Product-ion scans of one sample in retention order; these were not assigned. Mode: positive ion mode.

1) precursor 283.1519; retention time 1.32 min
69.0703 <52>
72.0811 <68>
84.0809 <51>
86.0965 <47>
89.0598 <135>
99.0442 <99>
111.0443 <100>
114.0667 <60>
116.0709 <83>
125.0597 <56>
133.0862 <63>
140.0158 <48>
145.9794 <46>
182.9847 <49>
212.1043 <46>
239.1490 <105>
267.7441 <48>
283.1517 <999>

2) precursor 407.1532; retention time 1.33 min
70.0654 <62>
84.0810 <77>
87.9580 <68>
92.0047 <60>
116.0709 <108>
130.0501 <76>
136.0763 <83>
145.0322 <83>
152.1647 <60>
177.0178 <57>
178.1916 <65>
190.0545 <74>
213.1241 <79>
244.8043 <66>
269.1352 <64>
315.2911 <86>
340.9873 <58>
407.1526 <999>

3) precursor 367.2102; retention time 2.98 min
81.0700 <80>
91.0541 <55>
95.0493 <66>
95.0856 <60>
99.0441 <147>
105.0701 <65>
107.0859 <60>
109.0649 <99>
121.1014 <64>
123.0804 <86>
125.0963 <62>
126.0916 <82>
137.0965 <54>
161.0961 <71>
165.0911 <67>
212.0924 <60>
349.1644 <55>
367.2090 <999>

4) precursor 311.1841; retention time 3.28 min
71.0495 <125>
81.0702 <178>
93.0700 <148>
95.0856 <190>
99.0441 <112>
105.0700 <140>
107.0857 <194>
121.1014 <168>
123.0808 <167>
125.0964 <163>
131.0860 <97>
145.1016 <112>
151.0757 <108>
189.1279 <99>
240.1599 <123>
275.2009 <168>
293.1740 <96>
311.1834 <999>

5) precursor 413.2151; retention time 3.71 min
79.0545 <124>
81.0701 <151>
85.0649 <148>
86.0966 <131>
95.0856 <189>
99.0442 <194>
107.0857 <210>
119.0857 <183>
121.1015 <132>
125.0965 <195>
133.1016 <217>
145.1016 <153>
149.0963 <154>
157.1014 <124>
168.1019 <160>
183.1020 <123>
198.0586 <151>
413.2153 <999>

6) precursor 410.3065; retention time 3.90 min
71.0496 <59>
81.0701 <68>
91.8924 <57>
93.0701 <91>
95.0857 <80>
99.0443 <57>
107.0858 <69>
109.0651 <44>
109.1014 <50>
121.1015 <46>
123.0809 <47>
133.0650 <57>
133.1018 <51>
145.1018 <47>
147.1174 <70>
149.0965 <54>
357.2432 <60>
410.3056 <999>

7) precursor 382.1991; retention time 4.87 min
59.0295 <23>
64.9778 <27>
69.0702 <22>
81.0700 <34>
90.9768 <50>
91.8909 <32>
97.0648 <27>
133.9457 <26>
135.1170 <27>
155.0702 <23>
158.1766 <22>
167.1975 <25>
293.2158 <26>
299.1010 <23>
353.1205 <30>
382.1991 <999>

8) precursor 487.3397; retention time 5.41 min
81.0702 <64>
86.0447 <43>
90.9769 <153>
91.8916 <98>
95.0857 <62>
177.1644 <72>
190.0312 <46>
190.2116 <45>
210.0811 <45>
236.2073 <48>
239.7693 <48>
337.2728 <133>
351.8906 <48>
396.3194 <46>
487.3403 <999>

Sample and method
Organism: Homo sapiens
Instrument: Q Exactive
Study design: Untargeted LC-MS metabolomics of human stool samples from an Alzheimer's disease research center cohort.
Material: stool
Study: U19 Stanford ADRC Samples
